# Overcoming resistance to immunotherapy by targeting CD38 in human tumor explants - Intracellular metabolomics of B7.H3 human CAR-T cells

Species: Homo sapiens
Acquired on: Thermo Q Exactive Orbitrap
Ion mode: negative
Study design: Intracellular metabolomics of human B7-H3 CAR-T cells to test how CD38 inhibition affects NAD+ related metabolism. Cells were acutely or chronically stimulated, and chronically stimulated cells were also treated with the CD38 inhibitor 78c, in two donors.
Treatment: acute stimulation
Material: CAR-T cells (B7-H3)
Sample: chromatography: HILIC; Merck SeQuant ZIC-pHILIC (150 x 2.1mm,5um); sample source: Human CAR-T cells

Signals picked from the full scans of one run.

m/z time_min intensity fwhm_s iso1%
319.047 8.26 1.8e5 9 -
197.957 8.26 1.7e5 72 -
431.061 8.26 1.7e5 10 -
365.083 8.28 1.1e6 9 20
351.037 8.28 4.0e5 10 -
413.019 8.28 2.1e5 9 -
304.036 8.28 1.6e5 7 -
353.089 8.30 3.5e5 10 -
356.109 8.30 1.8e5 12 -
275.021 8.30 1.6e5 7 -
332.042 8.32 4.2e5 17 -
431.030 8.32 3.5e5 9 -
247.062 8.32 3.1e5 10 -
185.056 8.32 2.9e5 9 -
294.082 8.34 5.3e5 13 -
292.071 8.34 3.3e5 8 -
347.042 8.34 2.3e5 5 -
276.072 8.34 2.0e5 9 -
272.021 8.34 1.8e5 7 -
181.071 8.36 1.2e6 12 -
290.056 8.36 4.4e5 20 -
163.112 8.36 3.6e5 79 -
174.954 8.36 2.7e5 6 -
187.041 8.36 2.4e5 9 -
293.068 8.38 1.1e6 8 -
369.013 8.38 7.5e5 12 -
371.028 8.38 7.1e5 8 -
365.012 8.38 3.5e5 5 -
507.057 8.38 3.1e5 8 -
163.081 8.38 2.5e5 14 -
135.024 8.40 1.3e6 6 -
127.975 8.40 2.1e5 20 -
262.061 8.41 1.3e6 14 -
157.011 8.41 1.0e6 8 -
96.977 8.41 7.6e5 86 -
418.995 8.41 5.4e5 8 -
264.060 8.41 5.1e5 15 -
537.067 8.41 4.0e5 7 -
304.047 8.41 4.0e5 13 -
479.062 8.41 3.7e5 7 -
325.058 8.41 3.3e5 13 -
451.069 8.41 3.2e5 10 -
76.763 8.41 2.9e5 13 -
353.070 8.41 2.7e5 6 -
194.996 8.41 2.4e5 9 -
446.989 8.41 2.2e5 7 -
385.025 8.41 2.1e5 13 -
293.049 8.43 1.2e6 15 -
343.033 8.43 7.4e5 9 -
247.026 8.43 4.7e5 14 -
101.004 8.43 4.3e5 12 -
176.817 8.43 3.1e5 8 -
139.975 8.43 2.3e5 24 -
95.980 8.45 1.1e6 82 -
219.175 8.45 6.0e5 86 -
173.005 8.45 2.9e5 8 -
423.076 8.45 2.6e5 8 -
337.018 8.45 2.6e5 8 -
331.088 8.45 2.3e5 9 -
413.037 8.45 2.2e5 8 -
346.991 8.45 2.2e5 17 -
91.739 8.45 2.0e5 14 -
96.985 8.45 1.9e5 69 -
233.047 8.45 1.8e5 17 -
192.988 8.47 1.1e6 7 -
271.066 8.47 9.9e5 9 -
279.039 8.47 8.2e5 9 -
161.026 8.47 7.7e5 15 -
334.991 8.47 7.1e5 9 -
215.067 8.47 5.1e5 15 -
383.026 8.47 4.8e5 12 -
134.989 8.47 3.8e5 8 -
315.984 8.47 3.3e5 9 -
325.094 8.47 2.7e5 10 -
153.030 8.47 2.6e5 20 -
80.917 8.47 2.3e5 7 -
169.098 8.47 2.0e5 7 -
160.030 8.47 1.9e5 7 -
238.006 8.49 1.3e6 17 -
134.865 8.49 1.3e6 16 -
199.804 8.49 1.2e6 7 -
254.077 8.49 1.1e6 7 -
163.019 8.49 7.5e5 8 -
307.032 8.49 6.4e5 16 -
194.985 8.49 3.2e5 6 -
212.056 8.51 1.0e6 15 -
307.065 8.51 1.0e6 16 -
307.029 8.51 9.9e5 14 -
136.863 8.51 7.2e5 8 -
160.025 8.51 4.2e5 9 -
164.836 8.51 3.0e5 7 -
449.073 8.51 2.7e5 21 -
386.089 8.53 1.4e6 6 -
185.009 8.53 1.4e6 8 -
414.084 8.53 1.2e6 6 -
277.037 8.53 9.4e5 12 -
353.053 8.53 8.3e5 13 -
163.030 8.53 7.6e5 15 -
220.983 8.53 7.1e5 9 -
363.073 8.53 6.7e5 8 -
335.062 8.53 5.4e5 12 -
381.048 8.53 5.2e5 6 -
257.030 8.53 5.0e5 17 -
136.891 8.53 4.2e5 7 -
203.019 8.53 3.3e5 7 -
249.042 8.53 3.1e5 6 -
74.962 8.53 2.9e5 9 -
315.056 8.53 2.8e5 7 -
323.042 8.55 1.4e6 9 -
343.051 8.55 8.9e5 9 -
411.021 8.55 7.2e5 7 -
391.068 8.55 7.0e5 9 -
248.053 8.55 4.9e5 7 -
124.988 8.55 4.8e5 22 -
410.024 8.55 4.6e5 5 -
198.040 8.55 4.3e5 6 -
346.058 8.55 4.0e5 17 -
353.089 8.55 3.8e5 8 -
184.985 8.55 3.7e5 8 -
189.004 8.55 3.2e5 7 -
274.056 8.55 3.1e5 9 -
361.989 8.55 2.7e5 9 -
154.998 8.57 1.2e6 44 -
174.012 8.57 1.1e6 13 -
189.040 8.57 1.1e6 15 -
316.980 8.57 9.5e5 7 -
305.032 8.57 9.4e5 9 -
362.986 8.57 7.6e5 12 -
350.041 8.57 5.5e5 28 -
213.051 8.57 4.7e5 9 -
322.046 8.57 4.3e5 16 -
112.999 8.57 3.8e5 20 -
110.024 8.57 2.5e5 8 -
170.046 8.57 2.4e5 15 -
231.050 8.57 2.4e5 6 -
266.001 8.59 1.1e6 15 -
156.030 8.59 7.8e5 8 -
316.035 8.59 7.1e5 8 -
307.095 8.59 6.0e5 6 -
158.993 8.59 5.9e5 14 -
319.047 8.59 5.8e5 9 -
288.040 8.59 5.7e5 7 -
138.019 8.59 5.4e5 17 -
290.068 8.59 4.6e5 7 -
291.071 8.59 3.8e5 17 -
331.066 8.59 3.8e5 10 -
126.019 8.59 3.6e5 8 -
263.040 8.59 3.0e5 10 -
200.019 8.61 1.1e6 7 -
361.057 8.61 1.0e6 9 -
323.078 8.61 9.2e5 8 -
326.965 8.61 8.8e5 10 -
262.056 8.61 5.7e5 12 -
96.922 8.61 5.6e5 17 -
333.026 8.61 5.5e5 14 -
228.098 8.61 5.4e5 9 -
227.067 8.61 5.4e5 9 -
152.883 8.61 4.2e5 17 -
301.067 8.61 3.0e5 9 -
344.975 8.63 1.3e6 16 -
336.056 8.63 5.7e5 7 -
247.009 8.63 5.5e5 13 -
318.063 8.63 5.3e5 9 -
344.043 8.63 4.9e5 6 -
364.068 8.63 4.0e5 6 -
348.056 8.63 2.9e5 17 -
292.067 8.63 2.7e5 5 -
198.982 8.65 1.2e6 14 -
345.027 8.65 1.0e6 14 -
246.056 8.65 9.3e5 15 -
189.021 8.65 8.0e5 9 -
247.994 8.65 7.6e5 14 -
112.988 8.65 6.1e5 5 -
214.012 8.65 5.6e5 16 -
317.062 8.65 5.4e5 12 -
264.982 8.65 5.1e5 12 -
183.041 8.65 4.7e5 14 -
211.072 8.65 3.8e5 14 -
290.099 8.65 3.7e5 18 -
229.035 8.65 3.7e5 24 -
216.051 8.65 3.7e5 24 -
343.979 8.65 2.9e5 16 -
249.991 8.65 2.7e5 10 -
306.966 8.65 2.4e5 7 -
91.740 8.65 2.1e5 18 -
84.009 8.66 1.1e6 22 -
333.062 8.66 1.0e6 12 -
279.071 8.66 8.5e5 18 -
293.012 8.66 7.9e5 10 -
83.014 8.66 7.2e5 14 -
268.800 8.66 5.4e5 12 -
371.046 8.66 3.5e5 8 -
270.797 8.66 3.4e5 13 -
304.067 8.66 3.4e5 16 -
216.009 8.66 3.2e5 13 -
150.886 8.66 3.0e5 14 -
362.041 8.68 1.4e6 14 -
145.025 8.68 1.3e6 10 -
379.032 8.68 9.5e5 9 -
389.052 8.68 7.6e5 13 -
